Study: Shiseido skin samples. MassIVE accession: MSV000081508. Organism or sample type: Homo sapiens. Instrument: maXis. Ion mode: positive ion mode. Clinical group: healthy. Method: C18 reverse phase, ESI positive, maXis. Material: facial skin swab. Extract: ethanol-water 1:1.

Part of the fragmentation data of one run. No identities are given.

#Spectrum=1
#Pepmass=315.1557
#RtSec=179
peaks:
135.044	5.1
166.090	7.0
196.088	7.7
218.102	5.3
233.062	14.2
249.121	5.2
293.140	24.7
294.910	9.8
312.923	8.3
315.156	100.0
END

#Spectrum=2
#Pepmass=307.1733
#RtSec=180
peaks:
223.904	19.5
233.902	19.2
234.108	17.1
250.066	18.2
258.140	21.9
272.886	17.3
283.177	24.5
286.917	16.6
304.893	20.5
305.157	100.0
END

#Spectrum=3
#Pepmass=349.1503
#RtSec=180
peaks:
161.064	38.5
255.887	40.5
274.138	40.5
282.098	41.6
290.903	38.5
319.113	41.9
326.138	63.2
339.905	51.2
347.173	59.8
347.197	100.0
END

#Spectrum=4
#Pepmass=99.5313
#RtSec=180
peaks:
79.017	30.5
81.524	41.2
88.023	57.1
90.528	100.0
91.367	5.5
99.531	49.3
END

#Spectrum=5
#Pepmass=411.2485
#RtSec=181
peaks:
95.087	5.1
254.138	100.0
255.140	10.2
411.248	33.1
END

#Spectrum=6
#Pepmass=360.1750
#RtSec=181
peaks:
95.087	89.2
110.063	68.4
207.054	60.7
210.110	88.0
220.130	65.2
228.174	67.7
291.117	65.2
331.206	100.0
340.341	72.8
349.690	65.8
END

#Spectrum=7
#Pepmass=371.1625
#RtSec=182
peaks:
189.044	12.5
207.056	8.3
233.068	10.7
251.080	14.5
277.097	15.8
321.119	7.6
337.168	7.6
348.162	100.0
348.662	34.2
349.161	6.2
END

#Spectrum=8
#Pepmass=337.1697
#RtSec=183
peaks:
116.931	6.0
174.071	6.5
188.121	6.0
218.100	14.5
272.892	6.2
294.917	9.1
317.937	6.0
318.906	6.0
333.980	6.4
337.170	100.0
END

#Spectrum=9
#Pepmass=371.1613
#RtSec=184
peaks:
89.061	100.0
111.043	57.0
125.096	51.1
133.087	66.0
314.932	48.5
320.101	47.7
347.160	78.7
348.165	49.8
348.661	68.9
349.079	46.8
END

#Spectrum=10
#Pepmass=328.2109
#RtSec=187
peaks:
214.104	29.3
263.018	12.9
269.736	15.6
272.212	11.5
290.897	14.8
291.049	13.3
308.917	12.6
309.057	100.0
312.928	12.2
328.210	35.1
END

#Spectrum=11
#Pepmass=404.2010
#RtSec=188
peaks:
89.060	12.0
166.086	20.8
193.070	7.6
281.091	9.0
306.913	9.1
316.858	7.9
396.850	7.8
401.690	18.4
402.223	28.5
404.203	100.0
END

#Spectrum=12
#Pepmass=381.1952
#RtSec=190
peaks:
89.061	9.4
133.087	7.8
177.112	7.3
189.042	4.3
210.114	3.1
240.112	4.1
277.096	5.6
359.183	4.0
373.218	4.2
381.196	100.0
END

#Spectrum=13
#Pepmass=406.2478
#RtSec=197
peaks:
89.060	53.0
102.068	8.4
133.086	100.0
134.091	5.6
175.097	6.8
177.112	50.8
199.122	5.1
221.139	10.4
239.151	8.4
283.175	6.5
END

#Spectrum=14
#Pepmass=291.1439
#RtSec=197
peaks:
142.063	17.0
157.096	14.2
196.084	19.9
233.074	42.1
233.897	13.6
239.930	18.5
270.917	25.7
277.094	37.3
289.130	33.8
291.141	100.0
END

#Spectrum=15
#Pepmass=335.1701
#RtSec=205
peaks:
133.087	4.9
189.042	4.9
196.085	6.0
233.068	6.8
240.113	6.6
251.079	6.6
262.127	4.7
277.095	6.6
333.063	11.5
335.170	100.0
END

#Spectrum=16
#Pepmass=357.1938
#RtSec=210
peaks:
89.060	100.0
133.086	90.7
174.073	21.3
177.113	53.1
189.043	21.1
196.085	19.9
240.114	36.0
251.082	20.3
277.097	19.8
283.173	22.2
END

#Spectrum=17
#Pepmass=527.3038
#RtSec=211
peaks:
89.059	47.4
133.086	100.0
134.089	15.3
144.079	13.1
175.095	11.4
177.112	58.0
178.115	8.3
221.137	18.8
232.129	25.7
527.306	25.7
END

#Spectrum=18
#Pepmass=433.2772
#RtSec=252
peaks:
89.061	10.4
95.083	3.1
133.081	6.5
157.102	3.1
237.056	2.9
283.163	3.2
359.675	3.3
361.797	2.8
416.154	6.2
433.279	100.0
END

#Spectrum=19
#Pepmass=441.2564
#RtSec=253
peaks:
89.059	9.4
102.067	4.5
103.077	6.5
133.085	8.9
147.105	4.6
199.091	4.0
251.079	3.3
438.748	13.9
439.265	3.8
441.257	100.0
END

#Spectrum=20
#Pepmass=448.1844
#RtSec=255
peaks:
80.054	18.6
103.076	43.5
107.071	21.0
133.088	33.2
177.114	27.7
214.988	25.4
251.004	26.4
311.028	39.7
367.015	32.1
448.188	100.0
END

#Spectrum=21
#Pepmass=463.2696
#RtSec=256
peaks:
103.077	14.0
117.090	13.9
133.085	11.6
147.105	7.3
306.197	4.8
368.889	4.9
428.852	9.5
446.858	9.8
447.322	6.3
463.270	100.0
END

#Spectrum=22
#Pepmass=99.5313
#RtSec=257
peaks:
79.018	17.3
80.993	15.8
88.023	100.0
97.030	96.1
END

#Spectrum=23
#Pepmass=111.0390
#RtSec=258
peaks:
88.023	100.0
99.003	7.9
END

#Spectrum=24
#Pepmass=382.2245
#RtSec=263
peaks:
103.080	14.4
117.089	8.6
133.088	10.9
221.140	4.7
359.876	5.6
364.184	5.2
369.904	4.6
379.717	14.9
380.220	7.3
382.224	100.0
END

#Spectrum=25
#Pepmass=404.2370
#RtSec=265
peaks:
89.061	6.0
117.092	11.7
133.084	7.8
169.115	6.1
177.111	13.4
253.171	5.9
260.156	5.8
402.231	8.1
402.255	10.6
404.236	100.0
END

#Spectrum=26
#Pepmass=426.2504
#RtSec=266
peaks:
103.076	12.5
117.091	3.5
133.086	3.3
270.164	3.6
275.162	3.4
281.899	3.3
423.711	6.0
423.742	5.1
424.253	7.5
426.251	100.0
END

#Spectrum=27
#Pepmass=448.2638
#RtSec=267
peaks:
103.076	10.3
117.092	4.4
131.107	3.0
133.088	5.7
147.099	5.3
161.124	4.0
445.263	5.2
445.761	10.4
446.267	8.8
448.264	100.0
END

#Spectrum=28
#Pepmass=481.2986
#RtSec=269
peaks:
89.060	39.2
103.076	100.0
104.077	27.8
117.092	97.7
133.086	68.9
147.101	80.7
161.117	46.4
177.109	69.4
191.126	38.0
350.887	24.9
END

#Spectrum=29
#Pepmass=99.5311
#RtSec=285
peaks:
79.018	41.0
80.986	12.9
87.005	13.8
88.024	100.0
91.025	37.9
97.028	47.4
END

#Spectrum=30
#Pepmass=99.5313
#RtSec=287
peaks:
79.017	36.2
88.024	100.0
88.050	25.8
97.029	15.4
98.025	16.9
END

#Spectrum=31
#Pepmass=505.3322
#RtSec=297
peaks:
89.058	4.0
103.075	8.6
117.091	5.8
131.107	2.9
133.085	5.3
147.101	4.2
177.111	4.6
503.301	7.9
503.808	4.6
505.332	100.0
END

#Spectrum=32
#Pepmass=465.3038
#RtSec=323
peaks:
89.060	35.1
103.077	88.3
117.091	100.0
131.105	20.3
133.086	60.7
147.102	73.0
161.118	35.0
177.109	31.5
191.128	42.4
463.255	30.2
END

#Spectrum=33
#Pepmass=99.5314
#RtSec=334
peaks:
79.017	55.8
80.992	65.5
82.013	69.6
84.961	62.1
86.017	61.4
88.024	83.4
97.028	100.0
END

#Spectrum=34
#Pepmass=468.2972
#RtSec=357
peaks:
103.076	3.0
117.092	5.6
131.107	4.6
147.101	3.4
161.118	6.2
177.115	3.0
179.118	4.3
465.291	11.2
465.792	4.0
468.298	100.0
END

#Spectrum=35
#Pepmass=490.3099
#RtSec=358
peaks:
89.060	5.1
103.077	7.9
117.091	6.4
147.102	6.8
233.069	4.9
398.020	3.7
445.273	3.7
487.284	4.6
487.314	8.0
490.310	100.0
END

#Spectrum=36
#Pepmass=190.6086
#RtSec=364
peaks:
94.072	13.1
111.082	13.7
122.104	14.4
131.001	17.8
135.122	14.9
141.125	14.8
149.011	25.8
167.024	100.0
179.102	63.0
188.108	39.9
END

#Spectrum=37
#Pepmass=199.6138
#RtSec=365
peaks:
101.003	20.8
121.099	66.2
131.002	43.8
140.959	20.6
145.070	23.2
149.013	100.0
167.026	29.9
170.094	22.8
179.099	92.6
188.105	69.0
END

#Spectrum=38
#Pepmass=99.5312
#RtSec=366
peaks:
79.017	38.7
88.023	79.9
91.026	19.7
97.029	100.0
98.026	20.1
END

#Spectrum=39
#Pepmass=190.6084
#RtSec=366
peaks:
98.976	19.9
121.102	32.6
131.000	28.9
133.977	19.2
149.010	72.8
154.076	18.8
167.022	100.0
179.100	44.6
188.108	37.9
188.976	24.3
END

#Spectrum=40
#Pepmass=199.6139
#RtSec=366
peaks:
93.069	32.7
110.107	32.4
131.001	100.0
149.008	61.5
167.024	73.1
167.048	32.7
170.099	41.6
179.102	64.2
188.105	70.9
194.911	30.6
END

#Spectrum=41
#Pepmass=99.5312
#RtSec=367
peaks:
79.017	73.1
88.024	100.0
97.031	58.8
END

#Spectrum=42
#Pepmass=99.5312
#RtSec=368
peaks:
82.014	13.3
88.024	100.0
88.057	19.7
97.028	37.6
END

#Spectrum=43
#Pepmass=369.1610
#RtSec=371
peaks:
136.921	19.6
154.933	29.3
172.949	16.0
190.955	51.8
207.054	8.6
208.964	15.5
243.934	8.0
271.915	9.4
293.166	8.6
369.164	100.0
END

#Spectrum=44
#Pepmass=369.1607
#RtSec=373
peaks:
136.920	44.5
154.931	28.7
172.945	28.1
190.953	100.0
208.966	21.7
237.250	16.8
351.173	16.0
358.881	18.4
367.278	18.4
369.162	96.8
END

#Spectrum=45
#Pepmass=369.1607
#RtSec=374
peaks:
106.054	15.5
172.943	40.8
190.951	74.2
268.214	22.3
321.125	19.4
333.364	12.9
346.258	12.7
350.299	13.3
367.258	13.9
369.162	100.0
END

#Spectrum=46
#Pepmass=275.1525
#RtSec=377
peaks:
174.072	11.5
183.082	17.5
207.053	11.2
227.238	9.5
233.071	21.3
239.126	15.7
250.943	9.5
257.139	48.7
270.919	13.7
275.151	100.0
END

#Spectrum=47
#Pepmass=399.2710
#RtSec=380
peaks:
100.075	2.8
277.152	3.6
279.162	3.8
297.172	26.2
301.902	2.8
315.188	10.7
316.192	4.3
356.220	2.7
357.204	3.3
399.272	100.0
END

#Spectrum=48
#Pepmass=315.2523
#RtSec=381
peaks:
103.037	16.0
109.101	12.5
121.101	19.7
135.117	18.9
205.196	32.3
206.197	8.0
223.206	100.0
241.220	9.2
297.241	50.5
315.249	74.5
END

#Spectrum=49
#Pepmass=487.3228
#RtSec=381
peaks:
176.105	9.3
328.225	8.4
337.212	11.6
357.267	8.8
363.063	8.1
388.863	10.0
424.803	7.7
484.992	8.4
485.300	8.9
487.325	100.0
END

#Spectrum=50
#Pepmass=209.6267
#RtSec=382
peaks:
95.084	27.3
158.943	30.9
167.027	100.0
173.934	31.2
175.952	22.1
178.125	28.5
185.035	37.6
189.098	33.8
198.120	75.3
203.065	29.7
END

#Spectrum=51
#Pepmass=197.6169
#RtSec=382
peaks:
101.022	29.2
109.105	29.2
131.000	46.3
149.015	55.8
149.121	16.7
167.021	100.0
176.099	36.1
176.987	32.6
185.030	23.1
195.114	57.5
END

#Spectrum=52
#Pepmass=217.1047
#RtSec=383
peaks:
121.097	20.9
135.122	10.7
149.010	19.0
167.020	13.2
186.108	28.7
193.095	10.4
195.111	11.0
204.117	9.5
208.123	11.0
217.105	100.0
END

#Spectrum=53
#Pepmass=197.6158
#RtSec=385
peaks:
98.975	16.3
131.002	95.3
132.049	18.7
136.120	18.4
149.012	95.5
153.013	19.6
167.023	100.0
185.039	17.6
186.112	29.2
195.113	25.0
END

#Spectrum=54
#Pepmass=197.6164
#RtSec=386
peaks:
91.056	14.0
97.067	18.2
100.992	19.2
131.000	81.6
149.015	46.6
167.022	100.0
174.970	13.4
175.080	18.8
185.035	15.0
186.110	15.4
END

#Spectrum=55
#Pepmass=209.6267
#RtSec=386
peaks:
95.091	16.7
112.996	23.9
119.001	14.2
123.117	28.1
131.000	43.3
144.050	13.4
149.013	54.5
163.079	17.8
167.024	100.0
198.119	54.5
END

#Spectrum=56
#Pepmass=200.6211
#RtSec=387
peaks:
97.109	22.6
112.990	24.3
130.997	26.3
147.955	27.3
149.011	24.3
167.024	100.0
169.020	24.6
187.152	23.8
198.111	27.3
198.130	29.2
END

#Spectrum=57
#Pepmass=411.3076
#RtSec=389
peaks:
87.078	6.1
138.097	6.5
148.133	4.6
240.115	6.5
309.277	7.3
339.180	5.5
339.234	5.3
409.283	6.7
409.693	4.0
411.307	100.0
END

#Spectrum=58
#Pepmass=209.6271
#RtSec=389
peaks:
97.992	28.1
109.126	36.2
130.048	49.7
149.013	92.2
167.020	100.0
173.936	44.3
184.960	29.1
185.030	34.4
189.108	30.1
208.051	32.4
END

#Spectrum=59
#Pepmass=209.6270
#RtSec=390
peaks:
95.085	26.8
100.990	18.7
109.100	21.6
124.118	18.2
131.001	42.6
149.013	86.6
165.937	21.6
167.027	100.0
189.116	19.7
190.117	25.4
END

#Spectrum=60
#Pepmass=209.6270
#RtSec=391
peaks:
95.085	37.3
109.102	36.0
115.980	11.8
130.999	44.2
149.011	58.4
167.022	90.3
180.105	20.3
186.935	11.3
189.113	100.0
198.121	95.9
END

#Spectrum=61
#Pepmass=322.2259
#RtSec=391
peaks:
112.027	9.1
131.001	12.6
149.013	19.5
167.024	9.4
223.048	19.4
267.164	28.1
285.172	12.9
303.184	56.4
304.191	12.6
322.227	100.0
END

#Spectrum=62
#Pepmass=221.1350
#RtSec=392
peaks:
109.106	22.4
131.000	36.3
149.014	100.0
167.023	75.4
180.111	36.1
189.114	47.9
198.120	98.5
211.208	21.5
212.211	23.8
221.131	17.5
END

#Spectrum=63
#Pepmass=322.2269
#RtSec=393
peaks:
160.118	65.4
177.130	52.2
191.022	53.5
224.932	82.4
233.937	52.2
254.870	62.3
265.098	58.5
269.918	100.0
288.030	53.5
306.055	70.4
END

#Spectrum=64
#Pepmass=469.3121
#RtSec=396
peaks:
255.236	15.4
256.229	10.4
393.211	11.8
417.038	11.8
440.195	10.9
447.184	12.4
451.361	12.8
456.994	9.4
458.226	11.7
469.313	100.0
END

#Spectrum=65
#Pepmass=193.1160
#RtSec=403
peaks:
98.974	35.5
121.100	33.3
131.004	51.1
149.009	57.0
152.956	32.1
156.961	52.0
167.023	100.0
174.969	38.9
176.977	36.8
184.962	31.2
END

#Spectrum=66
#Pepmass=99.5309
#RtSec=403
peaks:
79.018	72.1
82.088	6.7
88.023	100.0
97.028	16.7
END

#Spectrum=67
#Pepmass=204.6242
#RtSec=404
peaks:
81.076	17.2
97.104	24.0
107.081	16.8
131.002	69.2
149.014	40.2
167.022	100.0
177.160	16.8
185.032	24.7
193.115	37.3
202.120	63.6
END

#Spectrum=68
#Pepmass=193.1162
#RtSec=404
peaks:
82.991	22.2
95.086	19.1
137.139	20.2
149.010	58.2
167.023	100.0
167.045	21.2
169.160	19.8
176.966	19.1
190.142	20.4
193.119	49.0
END

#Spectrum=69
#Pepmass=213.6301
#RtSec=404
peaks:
96.087	31.4
97.068	36.5
121.098	24.5
131.004	72.5
149.009	39.5
167.022	94.3
185.033	55.0
195.126	22.6
202.121	100.0
211.128	27.7
END

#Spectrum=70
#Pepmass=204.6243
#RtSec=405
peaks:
111.081	15.5
126.040	18.6
131.003	57.6
149.012	43.3
167.022	100.0
168.019	12.6
169.161	24.7
185.028	17.6
193.121	27.2
202.122	29.7
END

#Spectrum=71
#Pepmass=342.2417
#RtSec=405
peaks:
149.011	7.1
223.048	21.4
224.139	7.0
293.180	14.9
311.188	17.2
312.192	6.3
317.199	29.1
329.198	20.5
340.251	22.7
342.241	100.0
END

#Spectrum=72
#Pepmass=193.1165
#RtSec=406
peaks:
116.985	41.7
131.001	92.3
132.048	34.2
149.012	64.0
149.126	28.9
167.022	100.0
169.157	31.2
170.160	51.2
174.971	30.3
193.114	86.3
END

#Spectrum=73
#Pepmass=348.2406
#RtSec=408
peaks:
131.004	37.7
221.219	42.1
259.199	31.9
279.095	30.8
306.139	37.7
311.190	99.6
312.184	35.2
327.900	37.7
338.888	37.0
348.242	100.0
END

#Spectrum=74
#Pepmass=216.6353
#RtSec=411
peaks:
84.961	38.2
131.001	44.6
149.014	68.6
167.020	55.4
174.973	42.2
185.038	57.9
196.122	55.9
200.103	56.4
205.130	100.0
215.085	41.2
END

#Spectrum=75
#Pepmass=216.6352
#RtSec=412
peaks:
93.070	25.5
130.997	40.0
149.009	66.5
167.020	100.0
167.068	23.0
174.974	22.4
190.041	28.6
192.124	23.7
195.073	19.7
205.128	42.5
END

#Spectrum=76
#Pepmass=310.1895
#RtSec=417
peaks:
160.060	13.4
207.055	11.6
233.065	8.7
251.081	16.5
255.230	18.4
256.230	11.4
277.093	24.7
283.198	8.1
303.180	14.2
310.190	100.0
END

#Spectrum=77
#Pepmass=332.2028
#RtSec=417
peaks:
135.094	9.3
149.015	9.2
213.087	19.5
221.225	11.6
283.262	38.9
303.185	27.1
310.205	9.5
313.277	18.2
321.191	18.5
332.200	100.0
END

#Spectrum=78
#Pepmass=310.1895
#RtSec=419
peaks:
98.105	13.5
156.081	13.1
191.089	20.6
247.225	18.7
251.898	13.5
255.233	27.2
275.199	13.9
285.174	25.3
303.183	100.0
310.191	78.9
END

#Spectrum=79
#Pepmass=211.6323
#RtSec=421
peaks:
98.979	30.0
100.997	28.8
110.106	19.8
111.085	25.0
111.115	18.7
131.019	20.0
135.115	16.2
149.013	58.3
167.024	100.0
174.972	23.2
END

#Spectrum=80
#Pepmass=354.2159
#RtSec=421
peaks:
153.135	10.5
160.058	29.8
167.065	13.4
179.175	13.6
204.082	26.8
235.095	11.9
245.232	14.2
263.233	16.0
283.266	45.3
354.218	100.0
END

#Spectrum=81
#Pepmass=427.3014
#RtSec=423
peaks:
133.084	13.8
272.888	14.5
319.190	12.4
323.385	13.3
325.202	100.0
343.214	48.9
347.316	57.5
381.237	20.5
417.697	13.8
427.306	23.6
END

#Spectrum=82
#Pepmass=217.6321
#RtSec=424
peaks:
95.086	25.4
109.100	24.2
110.105	18.3
116.031	23.8
149.013	100.0
161.135	23.8
167.023	66.3
197.202	21.1
206.121	41.1
215.127	30.3
END

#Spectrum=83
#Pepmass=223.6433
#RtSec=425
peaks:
112.993	16.8
131.003	40.6
149.010	100.0
167.023	37.8
171.014	14.0
176.028	12.9
194.123	30.0
203.133	5.3
212.140	40.1
221.149	17.0
END

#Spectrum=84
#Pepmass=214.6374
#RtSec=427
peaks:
95.085	30.4
118.993	22.6
149.011	100.0
163.145	14.6
167.027	37.0
175.025	23.4
185.090	20.0
194.131	21.0
203.134	30.9
212.137	30.9
END

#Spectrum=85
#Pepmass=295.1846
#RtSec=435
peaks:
145.017	3.1
176.071	62.4
181.037	4.3
207.050	3.3
219.055	3.8
263.078	17.9
283.259	14.3
284.267	3.3
295.185	100.0
END

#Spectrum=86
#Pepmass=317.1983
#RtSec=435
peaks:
176.069	4.7
198.082	18.4
207.055	10.3
219.054	5.2
263.084	7.2
283.263	20.7
284.261	5.4
307.106	10.0
308.112	4.3
317.198	100.0
END

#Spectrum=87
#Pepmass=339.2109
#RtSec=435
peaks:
167.063	10.2
189.075	6.7
198.083	5.4
211.089	10.3
220.095	14.4
251.084	9.8
263.079	19.6
283.261	19.3
307.105	8.5
339.212	100.0
END

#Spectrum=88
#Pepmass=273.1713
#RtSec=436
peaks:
132.044	5.9
154.056	100.0
219.053	9.4
237.066	6.7
263.079	17.9
273.171	92.1
END

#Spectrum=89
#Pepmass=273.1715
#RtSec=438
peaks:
141.050	5.2
154.057	77.4
161.066	4.5
175.027	3.7
193.034	3.3
219.053	6.6
251.156	4.2
263.080	11.4
265.081	4.7
273.171	100.0
END

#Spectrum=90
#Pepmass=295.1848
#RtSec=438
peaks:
175.030	3.5
176.070	33.5
181.038	3.4
207.056	4.7
219.055	9.4
237.063	5.6
263.078	17.6
273.167	3.3
283.264	13.1
295.185	100.0
END

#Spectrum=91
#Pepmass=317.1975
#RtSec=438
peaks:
154.057	4.1
189.077	3.1
198.083	14.4
207.053	5.5
219.055	6.5
263.082	7.7
283.263	22.4
284.263	4.9
307.110	5.7
317.198	100.0
END

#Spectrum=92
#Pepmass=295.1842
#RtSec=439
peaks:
154.059	4.3
176.071	32.4
177.041	3.7
219.053	14.4
237.073	3.9
263.077	16.9
264.074	3.5
283.263	12.8
284.265	10.0
295.184	100.0
END

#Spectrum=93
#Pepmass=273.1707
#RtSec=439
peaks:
95.087	13.9
154.057	29.3
207.052	11.5
219.060	3.6
225.219	7.8
251.077	4.2
255.970	15.5
258.115	13.3
263.077	14.8
273.171	100.0
END

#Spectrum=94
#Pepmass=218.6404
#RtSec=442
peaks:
95.088	37.2
130.999	37.9
149.011	80.0
163.153	18.6
167.024	100.0
168.023	24.6
185.039	19.5
185.051	22.3
207.131	91.1
217.099	39.8
END

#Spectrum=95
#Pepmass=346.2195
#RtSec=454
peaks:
161.066	8.7
174.070	15.9
213.085	14.3
218.093	7.1
269.247	15.5
284.255	6.9
302.181	7.0
311.294	7.5
319.109	7.2
346.221	100.0
END

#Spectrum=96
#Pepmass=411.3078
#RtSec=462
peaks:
93.067	19.3
95.086	26.0
107.068	27.2
125.132	35.4
175.085	23.9
197.050	18.1
365.168	23.3
390.160	29.0
409.243	47.4
411.305	100.0
END

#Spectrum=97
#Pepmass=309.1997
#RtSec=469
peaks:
137.963	11.1
154.061	12.2
167.065	15.5
176.070	100.0
263.086	16.1
264.081	10.9
275.267	13.3
281.090	10.8
307.108	21.7
309.201	82.7
END

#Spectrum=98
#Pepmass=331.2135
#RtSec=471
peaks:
189.078	14.9
198.082	42.5
199.087	14.9
225.061	11.0
251.083	10.6
263.077	15.9
281.088	11.7
307.103	17.1
311.293	42.3
331.214	100.0
END

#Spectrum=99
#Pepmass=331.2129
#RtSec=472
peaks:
154.057	6.3
189.043	9.7
198.081	14.2
251.078	7.3
263.078	13.5
278.186	6.3
307.108	10.5
311.293	18.7
312.299	11.3
331.214	100.0
END

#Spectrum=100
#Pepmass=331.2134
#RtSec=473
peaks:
113.025	7.8
154.056	8.0
167.062	8.2
181.038	9.7
198.083	47.0
207.053	9.2
263.079	13.6
311.296	26.5
313.294	8.6
331.213	100.0
END
